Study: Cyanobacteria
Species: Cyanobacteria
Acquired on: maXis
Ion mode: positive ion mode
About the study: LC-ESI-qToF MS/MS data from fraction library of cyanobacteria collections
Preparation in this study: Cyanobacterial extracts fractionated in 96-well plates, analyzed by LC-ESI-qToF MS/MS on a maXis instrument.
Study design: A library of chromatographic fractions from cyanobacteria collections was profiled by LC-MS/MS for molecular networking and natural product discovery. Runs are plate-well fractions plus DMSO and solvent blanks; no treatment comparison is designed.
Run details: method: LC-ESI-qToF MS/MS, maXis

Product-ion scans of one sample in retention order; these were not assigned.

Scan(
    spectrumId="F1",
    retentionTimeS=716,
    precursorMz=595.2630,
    mz_array=[525.289, 282.315, 593.340, 226.951, 158.961, 526.291, 263.233, 593.413, 256.912, 470.247, 155.065, 156.075, 323.118, 527.319, 165.129, 362.925, 341.360, 520.587, 550.539, 550.627, 592.555, 294.950],
    intensity_array=[100, 50, 49, 47, 45, 40, 36, 36, 34, 31, 30, 29, 28, 28, 27, 27, 26, 26, 25, 25, 25, 25]
)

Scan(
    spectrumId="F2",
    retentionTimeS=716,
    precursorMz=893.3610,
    mz_array=[825.551, 826.553, 827.553, 523.319, 825.637, 523.588, 890.628, 889.607, 524.328, 226.947, 891.509, 216.927, 561.320, 347.196, 848.554, 299.067, 544.286, 501.342, 402.276, 847.536, 228.946, 277.179],
    intensity_array=[100, 48, 26, 21, 12, 12, 12, 11, 10, 8, 8, 7, 7, 7, 7, 7, 7, 6, 6, 6, 6, 6]
)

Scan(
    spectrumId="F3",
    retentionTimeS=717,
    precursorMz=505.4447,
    mz_array=[503.281, 437.229, 441.302, 439.234, 438.237, 503.346, 254.283, 503.405, 501.555, 252.896, 304.974, 184.887, 503.496, 200.093, 300.969, 421.227, 459.223, 287.159, 410.152, 375.758, 433.244, 448.258],
    intensity_array=[100, 56, 50, 49, 47, 40, 37, 36, 35, 34, 33, 31, 31, 30, 30, 30, 30, 28, 28, 27, 27, 27]
)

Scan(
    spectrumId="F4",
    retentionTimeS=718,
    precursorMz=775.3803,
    mz_array=[495.291, 521.308, 771.477, 496.293, 494.565, 772.492, 337.273, 773.497, 523.305, 635.877, 773.608, 495.575, 473.300, 773.664, 521.394, 185.042, 153.128, 243.085, 311.250, 297.268, 265.960, 201.077],
    intensity_array=[100, 90, 79, 66, 55, 55, 31, 31, 28, 28, 27, 27, 24, 24, 22, 22, 21, 20, 20, 19, 18, 18]
)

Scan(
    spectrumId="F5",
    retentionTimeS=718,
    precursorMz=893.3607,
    mz_array=[825.549, 826.550, 827.552, 523.326, 494.568, 543.292, 524.334, 891.534, 347.185, 564.318, 847.538, 299.065, 890.616, 226.962, 421.326, 888.735, 294.938, 557.302, 856.007, 525.318, 181.087, 681.442],
    intensity_array=[100, 57, 25, 13, 12, 10, 10, 9, 9, 9, 8, 8, 8, 7, 7, 6, 6, 6, 6, 6, 5, 5]
)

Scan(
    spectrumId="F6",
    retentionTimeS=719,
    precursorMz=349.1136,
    mz_array=[347.135, 347.254, 347.165, 135.001, 283.154, 303.139, 197.196, 284.814, 279.187, 347.212],
    intensity_array=[100, 86, 67, 53, 53, 47, 44, 44, 43, 40]
)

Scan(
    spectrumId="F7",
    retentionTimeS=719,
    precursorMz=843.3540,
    mz_array=[775.533, 776.540, 777.545, 839.497, 841.533, 841.692, 586.462, 494.564, 495.294, 777.623, 539.503, 841.593, 585.446, 325.215, 291.189, 226.951, 521.306, 731.337, 259.079, 568.903, 191.064, 841.475],
    intensity_array=[100, 33, 24, 16, 11, 11, 11, 10, 10, 9, 9, 9, 8, 8, 8, 7, 7, 7, 7, 7, 7, 7]
)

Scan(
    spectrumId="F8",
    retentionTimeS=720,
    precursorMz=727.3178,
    mz_array=[685.440, 226.949, 569.448, 657.392, 641.457, 707.110, 387.277, 293.203, 515.347, 163.082, 657.357, 589.735, 336.933, 423.894, 691.513, 449.265, 683.651, 710.611, 184.890, 687.426, 116.068, 262.243],
    intensity_array=[100, 92, 69, 69, 65, 61, 57, 55, 55, 54, 54, 53, 52, 52, 52, 51, 51, 51, 49, 49, 48, 48]
)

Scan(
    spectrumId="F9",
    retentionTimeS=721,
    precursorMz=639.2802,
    mz_array=[569.308, 158.964, 282.313, 521.041, 265.962, 140.073, 411.193, 606.401, 122.096, 286.236, 430.925, 544.792, 139.077, 401.945, 546.615, 637.438, 140.040, 228.026, 283.257, 255.237, 336.930, 349.206],
    intensity_array=[100, 97, 88, 88, 85, 83, 83, 82, 80, 78, 77, 77, 75, 72, 72, 72, 68, 68, 67, 65, 65, 65]
)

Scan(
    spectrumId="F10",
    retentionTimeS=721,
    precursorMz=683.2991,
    mz_array=[617.508, 494.570, 680.616, 618.509, 139.072, 214.120, 308.312, 257.097, 627.484, 618.575, 271.084, 680.473, 681.408, 171.070, 226.959, 302.980, 257.151, 520.587, 541.208, 236.092, 606.406, 651.424],
    intensity_array=[100, 67, 38, 35, 30, 30, 30, 25, 25, 25, 24, 23, 23, 22, 22, 22, 21, 21, 21, 21, 21, 21]
)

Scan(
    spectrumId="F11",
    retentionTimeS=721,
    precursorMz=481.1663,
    mz_array=[441.299, 442.295, 479.293, 467.382, 347.234, 448.262, 479.408, 265.955, 417.243, 395.136, 397.005, 439.296, 479.439, 478.407, 478.742, 349.191, 441.405, 446.293, 291.158, 453.254, 478.315, 243.940],
    intensity_array=[100, 59, 50, 37, 35, 34, 34, 33, 33, 32, 32, 31, 31, 30, 30, 29, 29, 29, 27, 27, 27, 27]
)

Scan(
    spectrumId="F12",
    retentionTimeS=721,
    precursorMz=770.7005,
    mz_array=[226.950, 521.307, 430.906, 495.293, 498.898, 158.963, 768.739, 311.256, 634.881, 619.485, 591.487, 498.970, 309.236, 592.505, 602.912, 337.279, 227.014, 566.884, 728.513, 347.208, 437.788, 189.165],
    intensity_array=[100, 51, 39, 35, 21, 20, 19, 16, 15, 15, 14, 14, 14, 14, 14, 13, 12, 12, 12, 12, 11, 11]
)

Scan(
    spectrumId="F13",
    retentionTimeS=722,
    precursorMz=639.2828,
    mz_array=[283.259, 569.313, 637.412, 637.367, 226.947, 203.090, 636.377, 362.158, 478.538, 617.385, 362.923, 439.307, 602.935, 380.442, 571.542, 636.893, 124.095, 364.923, 372.170, 135.090, 243.942, 265.958],
    intensity_array=[100, 98, 91, 87, 82, 80, 78, 74, 74, 71, 70, 69, 66, 65, 64, 62, 61, 61, 61, 60, 60, 59]
)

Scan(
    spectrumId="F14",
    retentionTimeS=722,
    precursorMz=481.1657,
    mz_array=[441.294, 478.273, 478.485, 251.953, 257.265, 479.246, 371.127, 476.788, 478.780, 462.515, 242.276, 257.300, 442.301, 303.096, 443.295, 184.879, 335.218, 149.026, 366.191, 444.293, 165.083, 367.162],
    intensity_array=[100, 59, 56, 47, 42, 38, 37, 37, 37, 36, 36, 36, 35, 34, 34, 33, 33, 32, 31, 31, 30, 30]
)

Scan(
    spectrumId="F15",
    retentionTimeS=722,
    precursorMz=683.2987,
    mz_array=[617.505, 150.130, 494.556, 681.470, 613.335, 618.505, 259.078, 442.395, 298.273, 495.566, 99.044, 616.831, 339.292, 234.991, 255.173, 619.522, 681.060, 311.313, 513.072, 409.144, 259.110, 603.311],
    intensity_array=[100, 84, 70, 68, 67, 63, 55, 53, 50, 50, 49, 49, 47, 46, 44, 44, 42, 40, 40, 39, 38, 38]
)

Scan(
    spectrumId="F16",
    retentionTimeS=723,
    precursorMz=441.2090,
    mz_array=[439.236, 438.496, 438.234, 439.512, 439.283, 315.155, 230.070, 358.204, 371.234, 375.228, 353.232, 372.169, 441.203, 295.335, 352.880, 243.091, 245.072, 271.152, 286.309, 419.211, 218.918, 275.105],
    intensity_array=[100, 66, 58, 44, 40, 34, 33, 32, 32, 31, 31, 31, 31, 30, 30, 29, 28, 28, 28, 28, 26, 26]
)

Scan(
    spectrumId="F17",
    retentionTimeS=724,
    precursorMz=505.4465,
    mz_array=[437.228, 503.282, 441.295, 282.303, 438.234, 502.307, 254.286, 285.286, 386.133, 270.321, 475.303, 142.056, 212.094, 254.147, 184.887, 257.294, 321.865, 393.192, 122.093, 252.864, 265.261, 399.240],
    intensity_array=[100, 65, 55, 46, 45, 44, 41, 41, 41, 39, 37, 36, 35, 35, 34, 34, 34, 34, 32, 32, 32, 32]
)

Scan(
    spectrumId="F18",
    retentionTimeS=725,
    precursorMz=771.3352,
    mz_array=[226.950, 498.903, 430.912, 158.960, 634.881, 339.286, 362.926, 767.482, 337.148, 495.288, 494.563, 769.444, 90.978, 311.152, 292.106, 315.142, 769.650, 439.246, 447.900, 247.192, 768.568, 123.113],
    intensity_array=[100, 42, 34, 31, 28, 24, 24, 22, 20, 20, 18, 17, 17, 17, 16, 16, 15, 15, 15, 14, 14, 14]
)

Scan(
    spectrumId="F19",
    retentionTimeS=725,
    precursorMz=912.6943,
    mz_array=[494.564, 495.565, 775.532, 899.527, 776.528, 496.575, 909.700, 565.237, 537.248, 830.535, 563.254, 910.689, 226.949, 177.095, 867.518, 430.935, 910.865, 566.254, 452.527, 522.598, 162.133, 521.318],
    intensity_array=[100, 23, 20, 13, 12, 11, 10, 9, 9, 9, 8, 8, 8, 8, 7, 7, 7, 7, 6, 6, 6, 6]
)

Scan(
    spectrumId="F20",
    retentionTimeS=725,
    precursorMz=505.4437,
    mz_array=[437.232, 503.346, 237.080, 243.064, 284.337, 503.399, 171.068, 503.288, 279.197, 301.177, 254.284, 248.131, 502.242, 265.965, 282.953, 341.209, 361.145, 127.037, 429.282, 227.041, 256.258, 256.303],
    intensity_array=[100, 41, 38, 37, 37, 36, 31, 29, 29, 28, 28, 27, 24, 23, 23, 23, 23, 22, 22, 22, 21, 21]
)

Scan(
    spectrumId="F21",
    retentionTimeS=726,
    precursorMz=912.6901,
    mz_array=[494.564, 495.566, 226.949, 775.531, 776.537, 565.242, 899.523, 496.568, 909.610, 910.654, 522.598, 453.539, 523.597, 107.085, 908.578, 909.467, 300.974, 503.248, 776.908, 857.529, 134.100, 830.530],
    intensity_array=[100, 39, 18, 18, 14, 11, 11, 9, 7, 7, 7, 6, 6, 6, 6, 6, 5, 5, 5, 5, 5, 5]
)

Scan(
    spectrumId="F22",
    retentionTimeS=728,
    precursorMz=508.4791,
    mz_array=[506.554, 505.548, 437.245, 441.300, 469.333, 505.282, 368.655, 505.329, 226.951, 155.072, 352.873, 471.800, 446.418, 466.499, 187.055, 459.188, 226.254, 324.819, 381.192, 505.215, 282.313, 264.262],
    intensity_array=[100, 56, 42, 35, 35, 34, 31, 31, 28, 28, 27, 25, 24, 24, 23, 23, 23, 23, 22, 22, 22, 21]
)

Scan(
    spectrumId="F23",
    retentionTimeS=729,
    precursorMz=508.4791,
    mz_array=[506.550, 505.545, 505.216, 256.300, 284.290, 437.220, 155.072, 106.947, 442.301, 258.272, 287.149, 340.357, 439.144, 171.057, 173.075, 503.925, 171.005, 309.141, 505.377, 254.287, 286.980, 326.342],
    intensity_array=[100, 73, 57, 48, 44, 43, 41, 39, 38, 36, 36, 34, 33, 32, 32, 32, 31, 31, 31, 30, 30, 30]
)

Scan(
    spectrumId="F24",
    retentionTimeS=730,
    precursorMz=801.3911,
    mz_array=[226.950, 523.322, 799.481, 519.293, 362.925, 524.326, 797.755, 203.054, 798.518, 295.158, 512.807, 320.855, 573.468, 798.614, 147.075, 185.044, 497.310, 461.964, 519.389, 520.301, 265.253, 522.604],
    intensity_array=[100, 84, 75, 70, 47, 41, 33, 33, 32, 30, 29, 29, 29, 29, 28, 28, 28, 27, 27, 27, 27, 27]
)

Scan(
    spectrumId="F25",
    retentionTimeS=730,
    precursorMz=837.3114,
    mz_array=[226.949, 775.530, 835.458, 581.238, 430.914, 566.886, 702.870, 494.558, 294.935, 522.599, 584.254, 634.886, 814.046, 291.193, 537.295, 635.876, 270.980, 519.367, 701.372, 158.959, 174.939, 519.286],
    intensity_array=[100, 90, 90, 76, 75, 53, 46, 44, 39, 38, 36, 36, 32, 31, 30, 30, 29, 28, 28, 27, 27, 27]
)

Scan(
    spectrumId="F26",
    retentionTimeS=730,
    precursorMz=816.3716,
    mz_array=[814.537, 814.654, 150.124, 813.480, 749.520, 268.095, 814.733, 540.314, 430.900, 812.461, 751.518, 399.257, 589.476, 199.039, 261.207, 515.872, 587.472, 203.082, 305.214, 750.503, 150.144, 447.896],
    intensity_array=[100, 20, 19, 14, 14, 13, 12, 12, 11, 10, 10, 10, 10, 9, 9, 9, 9, 9, 8, 8, 8, 8]
)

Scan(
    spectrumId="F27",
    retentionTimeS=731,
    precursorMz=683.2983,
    mz_array=[614.336, 258.138, 611.425, 680.523, 638.569, 147.109, 409.118, 629.395, 665.409, 494.569, 257.097, 495.598, 663.433, 199.005, 260.233, 311.297, 612.424, 681.351, 261.133, 288.212, 677.226, 247.167],
    intensity_array=[100, 66, 64, 63, 62, 58, 53, 53, 53, 52, 51, 51, 51, 50, 50, 50, 49, 49, 48, 48, 48, 46]
)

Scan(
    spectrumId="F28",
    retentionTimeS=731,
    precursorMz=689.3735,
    mz_array=[687.501, 685.428, 686.949, 271.071, 686.439, 494.570, 687.462, 687.382, 523.201, 195.098, 602.424, 505.355, 495.580, 464.535, 189.091, 380.921, 271.134, 525.393, 531.385, 686.990, 226.953, 269.991],
    intensity_array=[100, 98, 77, 76, 74, 72, 72, 70, 65, 58, 58, 57, 52, 50, 49, 49, 48, 48, 48, 48, 46, 46]
)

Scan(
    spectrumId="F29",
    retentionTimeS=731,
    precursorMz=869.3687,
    mz_array=[801.548, 802.552, 823.539, 803.552, 441.309, 226.951, 523.322, 566.886, 524.330, 494.567, 299.074, 452.513, 824.557, 374.213, 866.380, 771.853, 451.276, 259.079, 866.120, 801.301, 495.561, 771.583],
    intensity_array=[100, 29, 16, 16, 14, 14, 14, 13, 9, 9, 9, 9, 9, 8, 8, 8, 8, 7, 7, 7, 7, 7]
)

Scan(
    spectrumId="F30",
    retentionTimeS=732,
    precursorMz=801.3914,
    mz_array=[523.324, 519.289, 494.562, 520.293, 339.287, 799.624, 639.497, 524.325, 521.302, 362.931, 799.469, 243.086, 430.916, 522.598, 525.326, 523.597, 158.964, 257.109, 621.477, 799.537, 331.230, 797.979],
    intensity_array=[100, 71, 26, 24, 18, 16, 15, 15, 14, 12, 12, 12, 11, 10, 9, 9, 8, 8, 8, 8, 8, 7]
)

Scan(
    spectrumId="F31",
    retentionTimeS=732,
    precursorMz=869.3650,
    mz_array=[801.547, 802.550, 803.559, 523.318, 226.951, 494.570, 519.293, 867.697, 823.521, 453.528, 122.095, 648.268, 824.519, 459.299, 802.404, 313.283, 524.334, 559.327, 157.140, 802.648, 866.364, 339.296],
    intensity_array=[100, 71, 19, 11, 8, 7, 7, 7, 6, 6, 5, 5, 5, 5, 5, 5, 5, 5, 5, 5, 5, 5]
)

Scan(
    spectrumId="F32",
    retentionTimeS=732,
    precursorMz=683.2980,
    mz_array=[680.584, 665.454, 681.408, 147.082, 137.063, 256.966, 191.146, 650.915, 613.363, 489.239, 158.961, 226.952, 482.913, 681.015, 339.351, 455.312, 642.581, 181.081, 370.384, 613.326, 349.294, 355.240],
    intensity_array=[100, 92, 91, 89, 87, 86, 84, 84, 83, 79, 78, 78, 78, 76, 75, 75, 75, 73, 73, 71, 70, 70]
)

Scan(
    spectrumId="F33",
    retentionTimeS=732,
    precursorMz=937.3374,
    mz_array=[801.546, 802.550, 522.595, 803.555, 494.565, 523.323, 226.951, 523.608, 629.466, 804.570, 388.268, 340.290, 491.932, 213.038, 243.943, 615.272, 502.206, 265.965, 505.542, 685.472, 913.449, 508.333],
    intensity_array=[100, 72, 70, 32, 27, 23, 17, 15, 14, 13, 11, 11, 11, 10, 10, 10, 10, 10, 10, 10, 10, 9]
)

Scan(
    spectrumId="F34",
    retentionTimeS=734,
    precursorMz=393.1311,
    mz_array=[158.969, 325.060, 390.267, 167.035, 311.247, 323.101, 347.256, 183.225, 326.001, 391.192, 268.946, 189.086, 144.139, 353.140, 391.160],
    intensity_array=[100, 75, 60, 52, 46, 43, 40, 38, 38, 38, 37, 36, 34, 33, 32]
)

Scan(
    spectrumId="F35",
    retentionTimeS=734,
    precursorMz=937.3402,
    mz_array=[522.598, 801.548, 802.550, 226.949, 803.555, 523.322, 494.566, 851.698, 363.919, 861.914, 935.558, 498.908, 312.329, 933.884, 431.917, 122.098, 556.846, 617.521, 386.217, 517.242, 802.772, 933.569],
    intensity_array=[100, 89, 50, 25, 19, 17, 15, 15, 15, 14, 13, 13, 12, 12, 12, 11, 11, 11, 11, 11, 11, 11]
)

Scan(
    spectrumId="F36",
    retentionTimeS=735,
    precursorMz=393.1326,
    mz_array=[391.189, 149.024, 226.952, 391.249, 315.110, 375.869, 132.983, 325.059, 226.244, 130.992, 306.191, 306.160, 260.121, 345.179],
    intensity_array=[100, 80, 75, 73, 61, 51, 50, 49, 46, 45, 45, 44, 43, 43]
)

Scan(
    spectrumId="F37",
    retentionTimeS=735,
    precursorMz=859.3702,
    mz_array=[494.563, 442.300, 226.949, 441.291, 857.681, 855.603, 583.233, 189.124, 502.365, 421.297, 603.435, 503.272, 601.266, 857.643, 651.888, 737.526, 811.788, 813.455, 265.956, 328.899, 349.127, 549.484],
    intensity_array=[100, 74, 64, 52, 52, 43, 41, 34, 33, 31, 31, 28, 28, 28, 26, 26, 26, 26, 26, 26, 26, 26]
)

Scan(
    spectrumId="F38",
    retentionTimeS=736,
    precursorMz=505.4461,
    mz_array=[437.232, 256.264, 503.307, 437.181, 303.014, 284.303, 368.992, 438.244, 230.986, 407.200, 126.025, 184.882, 243.126, 408.244, 436.298, 502.777, 183.092, 502.331, 463.424, 498.294, 502.531, 441.296],
    intensity_array=[100, 52, 48, 47, 46, 44, 43, 41, 37, 37, 36, 36, 35, 34, 34, 33, 32, 32, 32, 32, 30, 29]
)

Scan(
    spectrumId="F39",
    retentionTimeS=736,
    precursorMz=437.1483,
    mz_array=[435.221, 418.254, 357.154, 405.426, 395.000, 313.127, 336.359, 422.313, 163.993, 315.152, 320.846, 388.847, 303.235, 403.481, 399.963, 435.262, 435.317],
    intensity_array=[100, 85, 82, 80, 74, 72, 69, 69, 67, 66, 66, 64, 62, 62, 59, 48, 48]
)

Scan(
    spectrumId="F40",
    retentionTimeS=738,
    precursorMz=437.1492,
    mz_array=[435.302, 228.232, 315.152, 331.212, 393.203, 149.022, 388.856, 187.118, 375.209, 214.224, 184.892, 300.956, 395.143, 434.171, 435.207, 296.331, 211.076, 434.285],
    intensity_array=[100, 73, 60, 58, 58, 57, 57, 55, 51, 50, 48, 48, 48, 47, 45, 41, 40, 27]
)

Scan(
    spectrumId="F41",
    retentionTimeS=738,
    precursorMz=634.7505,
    mz_array=[226.948, 430.915, 362.927, 158.961, 100.920, 498.901, 417.311, 569.305, 596.843, 265.964, 457.343, 566.884, 438.499, 454.484, 417.116, 229.765, 520.595, 567.473, 631.876, 632.520, 431.969, 535.279],
    intensity_array=[100, 62, 48, 47, 29, 29, 23, 21, 21, 20, 20, 19, 18, 18, 18, 18, 18, 18, 18, 18, 17, 17]
)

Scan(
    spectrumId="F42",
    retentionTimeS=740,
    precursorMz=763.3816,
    mz_array=[494.568, 761.397, 488.883, 496.300, 226.949, 398.279, 761.606, 187.069, 495.562, 515.876, 166.095, 264.740, 295.117, 482.267, 495.295, 759.536, 591.326, 626.906, 699.985, 339.259, 661.426, 203.051],
    intensity_array=[100, 85, 75, 74, 67, 58, 57, 56, 55, 54, 53, 53, 53, 53, 53, 53, 48, 48, 48, 47, 45, 44]
)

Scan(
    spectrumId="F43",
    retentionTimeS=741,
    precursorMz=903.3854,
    mz_array=[901.566, 623.286, 591.259, 837.477, 838.475, 622.277, 226.948, 851.515, 624.287, 561.248, 531.235, 634.872, 538.261, 592.266, 503.241, 625.262, 852.515, 593.266, 885.547, 900.702, 901.684, 899.687],
    intensity_array=[100, 45, 31, 27, 24, 21, 17, 17, 17, 15, 14, 13, 12, 12, 12, 12, 11, 10, 10, 10, 10, 10]
)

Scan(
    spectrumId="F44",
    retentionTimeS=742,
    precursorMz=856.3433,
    mz_array=[494.569, 421.233, 226.958, 522.592, 461.371, 853.656, 458.263, 570.272, 571.287, 854.574, 853.713, 551.506, 583.876, 247.127, 671.531, 854.709, 495.574, 569.284, 737.533, 377.252, 793.551, 158.962],
    intensity_array=[100, 84, 76, 61, 57, 56, 52, 48, 48, 46, 44, 43, 43, 41, 38, 38, 36, 34, 34, 34, 33, 32]
)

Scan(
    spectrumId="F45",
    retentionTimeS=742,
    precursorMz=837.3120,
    mz_array=[834.528, 835.533, 226.952, 583.249, 581.235, 817.523, 436.283, 492.309, 584.254, 430.915, 158.965, 273.219, 566.890, 544.301, 149.127, 582.250, 771.484, 289.215, 274.231, 818.530, 229.193, 816.529],
    intensity_array=[100, 45, 28, 21, 19, 17, 17, 17, 16, 14, 14, 12, 11, 10, 9, 9, 8, 8, 8, 8, 8, 7]
)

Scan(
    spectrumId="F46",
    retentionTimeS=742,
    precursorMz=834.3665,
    mz_array=[226.949, 583.250, 436.286, 817.533, 816.521, 582.224, 530.315, 581.239, 273.221, 255.207, 615.356, 274.223, 243.207, 362.921, 437.288, 492.312, 763.529, 343.225, 344.236, 546.312, 315.229, 544.305],
    intensity_array=[100, 84, 76, 72, 65, 47, 44, 39, 37, 34, 32, 31, 31, 31, 30, 29, 29, 28, 28, 28, 27, 26]
)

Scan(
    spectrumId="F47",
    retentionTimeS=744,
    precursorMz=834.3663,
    mz_array=[436.141, 492.147, 816.258, 173.021, 583.063, 430.769, 381.115, 273.132, 528.138, 581.050, 548.121, 831.307, 529.138, 817.255, 493.152, 135.073, 171.070, 382.125, 518.122, 763.281, 830.295, 702.633],
    intensity_array=[100, 87, 76, 74, 44, 44, 42, 42, 39, 35, 35, 35, 34, 31, 30, 29, 28, 27, 27, 27, 26, 25]
)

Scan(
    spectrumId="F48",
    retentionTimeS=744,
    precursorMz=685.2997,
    mz_array=[683.211, 682.419, 683.391, 311.189, 682.169, 244.082, 344.906, 336.832, 618.435, 671.361, 271.063, 681.155, 133.059, 396.791, 489.205, 608.236, 664.256, 303.056, 354.961, 650.180, 342.225, 648.233],
    intensity_array=[100, 14, 13, 12, 12, 11, 10, 9, 9, 9, 9, 8, 8, 8, 8, 8, 8, 8, 8, 8, 8, 8]
)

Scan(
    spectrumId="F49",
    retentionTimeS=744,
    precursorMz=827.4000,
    mz_array=[523.161, 545.134, 825.447, 825.280, 827.392, 825.199, 357.056, 339.199, 243.865, 825.357, 650.240, 441.150, 149.047, 183.002, 312.961, 413.141, 503.093, 824.547, 177.065, 325.128, 421.092, 226.873],
    intensity_array=[100, 77, 63, 61, 53, 45, 43, 41, 41, 41, 38, 36, 35, 33, 33, 32, 32, 32, 31, 31, 31, 30]
)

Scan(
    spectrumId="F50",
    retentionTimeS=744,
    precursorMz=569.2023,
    mz_array=[530.351, 362.811, 226.874, 567.172, 567.437, 567.129, 265.870, 510.404, 566.187, 566.441, 430.772, 158.911, 259.034, 185.069, 111.006, 267.120, 484.031, 254.198, 284.132, 528.128, 206.033, 456.105],
    intensity_array=[100, 77, 73, 55, 38, 30, 29, 25, 23, 23, 21, 21, 21, 20, 19, 19, 18, 18, 17, 17, 17, 16]
)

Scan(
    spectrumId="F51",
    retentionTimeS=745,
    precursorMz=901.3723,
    mz_array=[856.958, 857.965, 855.952, 836.927, 858.968, 590.873, 859.974, 537.896, 457.960, 883.966, 420.960, 621.866, 568.904, 822.984, 850.944, 226.798, 536.905, 570.913, 494.233, 882.963, 622.882, 884.980],
    intensity_array=[100, 85, 76, 44, 39, 23, 19, 16, 14, 14, 13, 13, 13, 13, 13, 13, 10, 10, 10, 9, 9, 9]
)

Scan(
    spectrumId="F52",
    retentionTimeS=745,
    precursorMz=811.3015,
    mz_array=[150.029, 158.858, 151.031, 589.101, 779.025, 351.029, 134.007, 142.908, 582.880, 313.068, 171.912, 554.852, 790.264, 291.008, 635.065, 809.017, 136.021, 673.429, 148.014, 680.467, 226.801, 508.146],
    intensity_array=[100, 9, 7, 6, 6, 4, 4, 4, 4, 3, 3, 3, 3, 3, 3, 3, 3, 3, 3, 3, 2, 2]
)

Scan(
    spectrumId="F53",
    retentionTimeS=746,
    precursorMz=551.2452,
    mz_array=[508.214, 509.217, 198.960, 480.951, 481.936, 154.991, 296.139, 534.174, 136.021, 267.048, 464.236, 548.841, 351.938, 158.866, 254.115, 187.947, 264.098, 468.900, 493.240, 504.074, 269.125, 478.948],
    intensity_array=[100, 22, 17, 15, 15, 14, 13, 13, 13, 13, 12, 11, 11, 11, 10, 10, 10, 10, 10, 10, 10, 10]
)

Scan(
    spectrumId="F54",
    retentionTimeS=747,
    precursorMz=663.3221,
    mz_array=[494.939, 495.937, 438.914, 382.893, 362.688, 594.987, 439.915, 661.057, 607.002, 607.994, 661.016, 123.000, 283.075, 564.079, 411.036, 528.499, 433.387, 525.572, 660.148, 392.674, 529.048, 543.029],
    intensity_array=[100, 59, 54, 24, 23, 22, 22, 21, 20, 17, 16, 16, 16, 15, 15, 14, 14, 14, 14, 13, 13, 13]
)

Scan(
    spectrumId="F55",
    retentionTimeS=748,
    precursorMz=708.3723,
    mz_array=[663.235, 495.102, 664.239, 551.146, 496.106, 439.057, 665.240, 607.189, 552.149, 608.193, 497.104, 440.060, 666.243, 609.196, 553.156, 383.011, 226.877],
    intensity_array=[100, 60, 53, 47, 25, 18, 17, 14, 14, 7, 5, 4, 4, 4, 4, 3, 2]
)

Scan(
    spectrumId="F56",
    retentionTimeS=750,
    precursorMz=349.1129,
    mz_array=[347.150, 331.179, 347.204, 160.130, 217.108],
    intensity_array=[100, 90, 88, 86, 86]
)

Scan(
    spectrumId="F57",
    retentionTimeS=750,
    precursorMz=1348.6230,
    mz_array=[685.433, 686.436, 687.435, 688.439, 226.952, 702.858, 362.920, 684.185, 837.459, 315.975, 430.908, 465.215, 670.308, 905.539, 784.529, 1085.410, 1329.337, 1344.776, 660.821, 608.394, 673.878, 689.337],
    intensity_array=[100, 39, 13, 10, 9, 4, 4, 4, 3, 3, 3, 3, 3, 3, 3, 3, 3, 3, 3, 3, 3, 3]
)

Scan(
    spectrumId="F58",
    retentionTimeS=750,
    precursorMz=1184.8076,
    mz_array=[522.594, 523.597, 524.604, 226.952, 430.903, 566.878, 685.431, 430.942, 934.089, 879.567, 242.937, 1164.117, 526.587, 568.882, 770.840, 779.552, 520.414, 521.582, 522.167, 1024.860, 1049.776, 264.196],
    intensity_array=[100, 34, 15, 10, 4, 4, 4, 3, 3, 3, 3, 3, 3, 3, 3, 3, 3, 3, 3, 3, 3, 3]
)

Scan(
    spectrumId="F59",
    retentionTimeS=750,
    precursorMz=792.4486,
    mz_array=[130.158, 136.109, 226.949, 125.102, 463.792, 790.493, 156.981, 789.459, 126.108, 789.529, 362.916, 563.461, 579.294, 463.269, 464.310, 184.103, 336.918, 604.358, 685.430, 691.230, 420.880, 133.074],
    intensity_array=[100, 54, 20, 15, 13, 12, 12, 12, 11, 11, 11, 11, 11, 10, 10, 10, 10, 10, 10, 10, 10, 9]
)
